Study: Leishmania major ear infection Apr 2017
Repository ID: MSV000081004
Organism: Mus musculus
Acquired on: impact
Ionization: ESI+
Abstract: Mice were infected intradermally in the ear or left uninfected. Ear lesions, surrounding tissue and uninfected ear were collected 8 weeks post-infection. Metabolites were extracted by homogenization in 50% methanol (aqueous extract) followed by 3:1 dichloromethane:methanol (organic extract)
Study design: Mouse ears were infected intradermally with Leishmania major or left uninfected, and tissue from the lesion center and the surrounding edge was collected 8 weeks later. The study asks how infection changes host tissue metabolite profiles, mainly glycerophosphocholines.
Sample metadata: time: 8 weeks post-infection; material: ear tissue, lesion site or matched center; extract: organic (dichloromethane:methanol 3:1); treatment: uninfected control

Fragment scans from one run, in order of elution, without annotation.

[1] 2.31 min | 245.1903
mz,intensity
84.0533,30
84.0893,37
85.0363,91
85.0531,18
86.0431,15
86.0860,19
86.1044,100
98.0305,17
132.0540,23
134.0545,15
159.0085,17
178.9558,20
198.0121,18
225.0812,15

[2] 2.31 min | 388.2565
mz,intensity
83.0945,25
84.0528,26
86.1045,100
89.0670,34
95.0647,28
110.0788,70
120.0701,27
120.0880,82
125.1011,30
130.0751,43
136.0789,24
159.0921,30
195.1170,25
286.1428,26

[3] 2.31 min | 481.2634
mz,intensity
84.0505,7
84.0893,8
86.1047,17
87.1075,2
110.0772,7
120.0878,6
129.1072,8
140.0086,2
151.0916,3
180.1164,2
184.0756,2
256.9412,2
424.2140,2
481.2630,100

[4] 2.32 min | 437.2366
mz,intensity
83.0723,3
84.0526,6
84.0888,6
86.1043,11
110.0779,11
112.0876,3
120.0862,3
121.0886,4
129.1078,6
139.0854,3
159.0896,3
183.1186,3
199.1155,3
437.2372,100

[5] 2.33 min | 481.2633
mz,intensity
84.0511,5
84.0889,7
86.1047,12
93.0782,2
95.0662,2
104.0616,2
110.0771,4
120.0870,4
129.1094,5
211.1230,2
238.1142,2
259.0952,2
279.0898,2
481.2636,100

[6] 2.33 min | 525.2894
mz,intensity
83.0700,3
84.0520,6
84.0878,9
86.1041,19
88.0467,3
103.0637,3
104.0606,4
110.0779,8
112.0952,3
113.0796,3
120.0860,15
129.1077,6
159.0791,4
525.2891,100

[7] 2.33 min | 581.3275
mz,intensity
84.0516,27
84.0876,14
86.1039,100
110.0778,18
120.0872,37
129.1075,28
136.0834,17
155.0905,23
159.0953,18
170.0617,13
171.1185,13
185.1688,28
199.1110,16
213.1663,16

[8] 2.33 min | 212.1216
mz,intensity
76.9921,12
79.0285,13
84.9673,86
91.0614,51
92.0550,31
94.0720,50
95.0557,26
105.0487,27
119.0673,100
133.9845,31
136.9396,16
142.9897,28
161.0159,15
163.9697,21

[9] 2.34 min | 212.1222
mz,intensity
84.9668,100
91.0624,64
94.0731,24
105.0502,18
106.0554,24
109.0707,18
119.0661,69
122.0794,14
124.9783,32
142.9908,51
143.9720,15
170.0070,17
195.0948,25
212.1232,44

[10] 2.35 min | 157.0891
mz,intensity
74.9436,11
79.0662,10
86.0104,10
91.0315,10
91.0611,100
97.0166,35
102.0271,18
106.9964,22
114.9583,10
124.9820,20
125.0092,25
129.1075,10
134.0638,12
143.9928,11

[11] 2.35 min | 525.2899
mz,intensity
84.0510,21
84.0871,17
85.0938,11
86.1051,34
110.0774,25
119.0549,9
120.0872,47
129.1075,10
130.0916,9
132.0876,8
135.0550,8
137.0886,8
171.0799,8
525.2930,100

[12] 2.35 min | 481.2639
mz,intensity
84.0515,9
84.0872,23
86.1058,19
91.0641,12
100.9963,9
110.0775,15
120.0863,14
136.0815,11
165.0705,8
184.0786,9
265.1246,8
479.2441,14
479.2920,8
481.2644,100

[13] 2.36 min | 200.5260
mz,intensity
81.0784,27
84.9538,15
93.0787,19
97.0163,27
109.0782,24
123.1284,16
133.0093,17
134.0783,32
139.0801,35
140.1500,36
165.0932,23
171.1344,18
176.9834,100
194.9919,49

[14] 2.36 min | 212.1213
mz,intensity
79.0320,9
84.9664,100
91.0608,17
102.9776,14
119.0649,16
133.9850,12
134.0082,9
135.0889,11
142.9926,11
153.0693,17
173.0527,12
186.9422,12
187.0671,11
195.0925,10

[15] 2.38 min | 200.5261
mz,intensity
81.0770,34
89.9460,24
93.0789,21
95.0237,21
109.0829,20
123.1243,20
125.0079,21
125.9671,19
128.9550,33
134.0756,20
157.0201,20
163.1527,26
176.9845,100
194.9909,25

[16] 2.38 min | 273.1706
mz,intensity
79.0642,8
84.9662,18
94.0751,9
106.0346,6
121.0771,7
123.0832,8
157.0228,8
168.9887,8
173.0914,8
214.0190,10
234.9546,9
252.9639,12
269.1164,6
273.1697,100

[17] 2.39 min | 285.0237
mz,intensity
80.0571,13
81.0749,7
84.0878,4
84.9678,4
91.0589,5
92.0571,84
93.0618,11
108.0509,100
110.0673,22
123.0889,5
132.0189,4
156.0173,24
285.0243,5

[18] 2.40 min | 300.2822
mz,intensity
79.0617,20
84.9654,17
91.0612,16
109.0733,21
116.9947,17
119.0104,21
133.0713,23
138.0765,19
143.0921,17
148.9953,22
200.1465,17
209.1535,47
223.1033,19
235.1693,100

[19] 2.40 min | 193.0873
mz,intensity
79.0614,21
91.0615,100
92.0560,30
107.0563,20
107.0777,38
108.0894,31
132.0844,19
134.0658,43
135.0506,58
146.0649,34
149.0852,24
150.0983,58
157.0271,24
181.0779,29

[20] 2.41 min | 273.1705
mz,intensity
79.0613,14
81.0780,20
103.0631,11
111.0499,16
133.0219,10
143.0260,10
149.0207,9
156.0614,11
168.0258,10
168.1419,11
189.0428,14
227.0634,11
252.9644,18
273.1692,100

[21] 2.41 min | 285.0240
mz,intensity
80.0568,16
92.0285,4
92.0562,100
108.0500,63
110.0664,21
130.0220,9
156.0157,18
234.9600,6
236.9977,5
285.0236,7

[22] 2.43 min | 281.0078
mz,intensity
79.0628,8
86.9963,11
91.0626,8
92.0536,9
93.0526,8
97.0203,11
125.0101,12
177.0196,55
191.0346,10
193.9779,29
235.0037,100
236.0080,8
279.1208,12
281.0099,29

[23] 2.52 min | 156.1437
mz,intensity
79.0282,13
84.9681,26
86.0137,24
87.0118,28
91.0604,13
95.0155,100
98.9818,20
100.0209,12
105.0468,13
133.9881,12
142.0696,16
152.9422,12
152.9958,16
156.1467,12

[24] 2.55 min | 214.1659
mz,intensity
75.0343,31
77.0131,20
79.0278,57
84.9669,100
95.0247,17
97.0386,18
97.0530,19
102.9769,29
105.0791,17
107.0690,13
109.1069,19
117.0770,21
127.1032,18
173.1397,21

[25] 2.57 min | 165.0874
mz,intensity
82.0600,7
84.9662,100
86.0133,16
91.0595,8
95.0172,26
102.9779,13
103.9614,8
104.0376,9
137.0919,8
142.9918,9
144.0641,9
151.0729,14
155.0425,14
159.0199,8

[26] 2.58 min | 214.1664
mz,intensity
75.0384,15
77.0112,35
79.0280,100
84.9674,71
95.0227,12
102.9766,17
109.1101,12
117.0782,22
120.9867,11
143.0474,10
155.1326,13
167.0211,13
189.0471,9
191.1503,12

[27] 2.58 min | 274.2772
mz,intensity
86.0675,5
88.0817,27
94.0685,5
102.0985,9
106.0928,13
115.0537,6
132.9671,5
133.0140,5
173.0123,14
230.1292,5
230.2579,5
249.1222,5
256.2710,22
274.2775,100

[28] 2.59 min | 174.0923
mz,intensity
77.0057,22
81.0033,18
81.0750,15
86.0126,39
95.0161,100
107.0474,16
122.0283,14
132.0101,13
133.0712,13
134.9853,21
140.0334,14
152.9946,27
168.9674,11
171.0384,20

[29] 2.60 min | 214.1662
mz,intensity
75.0342,13
77.0138,23
79.0287,100
81.0085,15
84.9676,33
85.0525,8
93.0443,12
93.0787,12
97.0393,8
99.0710,11
117.0464,7
152.9616,10
155.1313,8
187.0031,8

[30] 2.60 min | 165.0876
mz,intensity
77.0098,18
84.9462,13
84.9669,100
86.0152,12
95.0161,36
100.0315,16
102.9790,28
107.0635,17
116.9749,11
120.9593,17
120.9861,22
151.0771,12
159.9966,11
162.0065,12
